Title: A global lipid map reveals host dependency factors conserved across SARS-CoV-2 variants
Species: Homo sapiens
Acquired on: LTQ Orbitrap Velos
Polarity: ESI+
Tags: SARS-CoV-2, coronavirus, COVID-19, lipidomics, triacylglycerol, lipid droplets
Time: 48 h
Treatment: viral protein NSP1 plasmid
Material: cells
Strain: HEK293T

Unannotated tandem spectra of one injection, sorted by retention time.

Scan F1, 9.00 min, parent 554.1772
# ProductMz	abundance (%)
199.254	6.57
287.283	4.83
295.275	10.25
299.252	5.97
387.369	6.84
397.409	5.05
413.404	8.04
447.066	8.54
449.804	5.08
467.147	5.46
468.361	6.03
494.146	20.67
496.380	4.69
511.435	9.84
535.532	22.08
536.595	48.97
537.508	100.00
544.954	6.76

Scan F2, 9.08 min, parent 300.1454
# ProductMz	abundance (%)
98.041	0.62
98.932	0.65
153.050	0.71
218.808	0.65
238.293	0.65
268.265	2.54
269.268	1.22
282.281	1.32
283.265	2.48
300.145	100.00

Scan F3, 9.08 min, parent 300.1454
# ProductMz	abundance (%)
212.198	3.43
226.741	5.50
240.182	4.46
268.275	16.05
272.322	3.15
273.263	9.48
282.241	43.19
283.207	100.00

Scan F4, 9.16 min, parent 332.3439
# ProductMz	abundance (%)
69.947	6.86
85.072	20.61
91.025	8.11
106.046	20.75
120.087	24.77
121.119	7.50
138.087	49.09
161.110	28.54
167.154	9.95
212.195	18.49
218.029	9.30
235.036	9.74
240.302	34.80
247.103	59.46
250.112	6.96
274.140	39.28
296.243	9.52
314.310	100.00

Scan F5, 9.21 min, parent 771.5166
# ProductMz	abundance (%)
363.218	9.28
407.447	5.74
428.879	7.12
475.301	11.69
529.370	75.15
530.294	100.00
541.901	3.98
547.344	6.74
586.233	19.48
630.588	4.04
641.408	6.47
675.375	4.57
686.151	8.39
689.207	16.86
698.555	6.51
711.413	6.18
725.321	5.52
753.632	17.41

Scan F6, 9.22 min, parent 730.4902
# ProductMz	abundance (%)
379.254	8.77
435.395	5.73
487.905	3.95
489.134	15.15
527.281	13.32
544.065	13.93
545.139	65.58
545.819	3.55
583.382	62.65
599.788	10.00
600.716	76.17
601.318	100.00
639.320	9.47
656.471	5.39
657.255	10.37
695.518	6.26
712.706	4.84
713.602	66.50

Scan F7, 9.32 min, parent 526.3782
# ProductMz	abundance (%)
184.037	49.56
185.036	18.10
186.080	7.48
283.236	5.74
506.495	4.79
507.398	95.36
508.390	100.00
509.447	8.32

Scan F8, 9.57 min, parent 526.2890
# ProductMz	abundance (%)
167.980	25.76
185.990	3.58
465.236	100.00
483.246	5.35
526.289	91.31

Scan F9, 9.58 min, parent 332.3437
# ProductMz	abundance (%)
88.090	5.55
89.058	7.01
146.187	4.18
234.295	3.23
257.228	8.14
270.309	5.32
271.862	3.99
274.148	6.21
313.371	100.00
314.367	14.12
315.081	4.02

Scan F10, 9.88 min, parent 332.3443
# ProductMz	abundance (%)
86.113	11.99
91.069	25.12
105.127	62.45
106.958	12.76
113.100	9.03
122.120	68.07
149.155	18.99
207.124	7.14
247.056	9.49
253.940	15.58
263.923	5.75
271.231	8.73
272.269	12.54
315.247	100.00

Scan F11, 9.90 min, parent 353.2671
# ProductMz	abundance (%)
127.011	2.91
152.856	2.73
205.810	2.82
211.986	2.62
213.831	2.56
213.980	2.96
301.987	2.69
353.267	100.00

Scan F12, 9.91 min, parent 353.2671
# ProductMz	abundance (%)
109.127	31.20
111.036	29.27
126.099	38.96
129.038	48.88
141.159	26.25
210.892	45.43
217.273	24.60
227.112	26.71
267.164	73.49
271.064	44.26
279.330	50.88
284.982	46.80
289.090	47.80
293.203	31.25
309.143	31.79
322.658	36.72
334.791	100.00
344.422	57.13

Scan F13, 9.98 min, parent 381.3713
# ProductMz	abundance (%)
152.128	77.98
157.038	73.21
173.149	77.94
235.279	76.70
243.763	78.53
324.005	100.00

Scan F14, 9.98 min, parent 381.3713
# ProductMz	abundance (%)
102.991	3.59
151.099	5.73
177.180	3.36
265.298	8.03
309.386	3.60
310.315	3.35
323.310	12.08
346.387	20.53
362.700	9.00
363.445	45.19
364.434	100.00

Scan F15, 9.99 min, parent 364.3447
# ProductMz	abundance (%)
254.279	23.88
271.325	21.26
272.297	100.00
290.311	65.33
345.373	16.35
346.382	59.13

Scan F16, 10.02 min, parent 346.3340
# ProductMz	abundance (%)
82.078	4.08
97.072	5.35
98.105	4.70
111.103	3.88
121.041	11.05
123.130	3.42
135.063	10.28
136.121	3.51
149.191	4.74
150.083	3.94
254.309	35.69
271.309	29.32
272.311	100.00
298.342	3.42
327.407	4.03
328.371	7.53

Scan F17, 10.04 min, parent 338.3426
# ProductMz	abundance (%)
99.092	29.88
111.121	30.27
140.124	34.16
165.211	56.74
181.022	30.79
198.242	52.69
219.249	30.59
220.171	41.55
226.276	27.29
240.214	100.00
254.118	38.67
257.122	69.53
263.255	76.56
268.147	55.57
278.288	55.71
282.333	82.03
293.191	63.23
310.342	75.73

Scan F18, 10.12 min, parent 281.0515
# ProductMz	abundance (%)
105.024	13.38
107.989	8.22
111.059	12.94
139.141	9.33
180.089	28.17
192.108	15.33
203.110	8.20
211.202	11.08
220.209	20.70
223.178	15.97
224.185	17.65
234.282	21.96
235.252	18.48
245.186	80.62
246.201	22.39
253.309	23.69
263.221	100.00
264.304	22.62

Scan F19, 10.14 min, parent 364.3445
# ProductMz	abundance (%)
270.295	6.13
271.331	30.20
272.332	100.00
289.321	4.04
290.343	74.17
345.421	20.81
346.385	61.18

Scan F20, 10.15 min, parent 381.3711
# ProductMz	abundance (%)
99.988	80.77
102.120	69.35
102.862	69.20
109.114	73.75
123.079	100.00
310.674	91.19
357.743	88.74

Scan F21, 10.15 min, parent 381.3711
# ProductMz	abundance (%)
119.155	6.05
123.112	7.28
197.170	10.83
207.005	8.43
235.191	19.93
251.192	8.98
253.317	18.20
263.031	7.27
291.103	9.78
293.104	6.57
296.990	11.98
309.197	10.89
317.276	7.46
321.230	25.71
322.868	20.50
362.428	5.54
363.333	100.00
364.378	52.78

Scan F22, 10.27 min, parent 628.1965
# ProductMz	abundance (%)
159.043	15.49
206.970	12.78
223.049	14.39
327.337	9.41
342.257	20.41
355.097	26.44
371.215	100.00
415.306	15.80
445.134	49.51
477.438	14.00
523.508	9.03
546.494	11.72
561.018	10.95
570.336	12.40
592.607	28.03
593.427	16.10
610.729	36.77
611.639	43.16

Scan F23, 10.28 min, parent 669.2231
# ProductMz	abundance (%)
223.128	12.82
326.215	17.92
338.363	15.69
416.296	13.87
425.157	21.56
496.551	27.19
524.966	12.51
527.269	14.34
545.501	14.48
587.161	100.00
587.871	14.43
606.746	31.37
609.145	58.64
609.768	30.51
611.227	25.00
625.273	13.51
651.205	65.75
660.103	18.41

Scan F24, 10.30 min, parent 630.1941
# ProductMz	abundance (%)
198.230	13.11
223.192	23.60
363.999	23.29
370.943	18.48
373.156	77.73
416.325	25.51
442.376	21.92
446.282	13.90
447.309	16.15
510.333	41.94
527.226	13.22
545.144	20.70
547.284	17.47
548.208	13.88
570.221	21.28
594.606	16.89
612.486	100.00
613.341	29.44

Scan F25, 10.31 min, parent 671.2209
# ProductMz	abundance (%)
296.223	14.06
347.246	13.91
531.347	22.63
536.465	100.00
537.359	25.31
548.753	27.82
551.258	20.22
553.093	20.33
573.512	31.32
577.282	19.06
584.961	31.63
586.085	20.56
589.153	51.92
603.073	34.86
612.831	14.81
652.668	36.01
653.384	17.80
654.389	17.63

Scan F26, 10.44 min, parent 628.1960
# ProductMz	abundance (%)
207.111	14.17
223.040	42.19
312.371	13.78
341.373	14.36
355.063	30.88
371.098	100.00
445.145	48.32
510.318	93.21
542.981	22.05
546.143	21.58
566.917	23.93
568.249	13.65
569.417	12.72
592.432	12.62
593.224	43.55
609.673	15.93
610.558	38.57
611.591	46.75

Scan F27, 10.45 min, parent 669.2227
# ProductMz	abundance (%)
185.204	42.85
339.403	56.19
362.156	33.77
393.271	40.06
449.310	35.36
479.068	35.39
551.327	41.20
553.529	36.79
571.483	50.48
584.418	42.22
587.212	83.55
604.064	37.61
605.943	39.36
608.246	70.78
609.243	75.60
611.374	100.00
623.839	85.39
650.915	73.13

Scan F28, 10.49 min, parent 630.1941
# ProductMz	abundance (%)
267.297	9.53
378.374	17.11
385.380	12.79
419.124	8.98
457.401	16.72
510.365	36.18
515.371	10.10
532.378	14.77
535.463	13.79
545.243	30.54
547.395	12.47
548.452	13.05
552.544	14.07
571.085	27.32
585.680	12.92
594.643	10.78
611.648	13.98
612.741	100.00

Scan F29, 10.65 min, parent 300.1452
# ProductMz	abundance (%)
102.071	0.65
121.895	1.05
121.986	0.64
197.205	0.62
250.000	0.62
255.757	0.69
268.264	1.62
282.242	0.78
289.075	0.61
290.316	0.73
300.145	100.00

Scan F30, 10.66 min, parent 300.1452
# ProductMz	abundance (%)
58.031	12.19
86.085	6.10
88.123	10.21
152.057	3.30
164.152	5.92
197.116	7.42
211.230	9.98
229.201	6.50
239.266	3.60
240.226	7.97
241.832	3.59
264.129	8.95
268.325	81.98
273.331	16.70
283.283	100.00
284.166	4.77
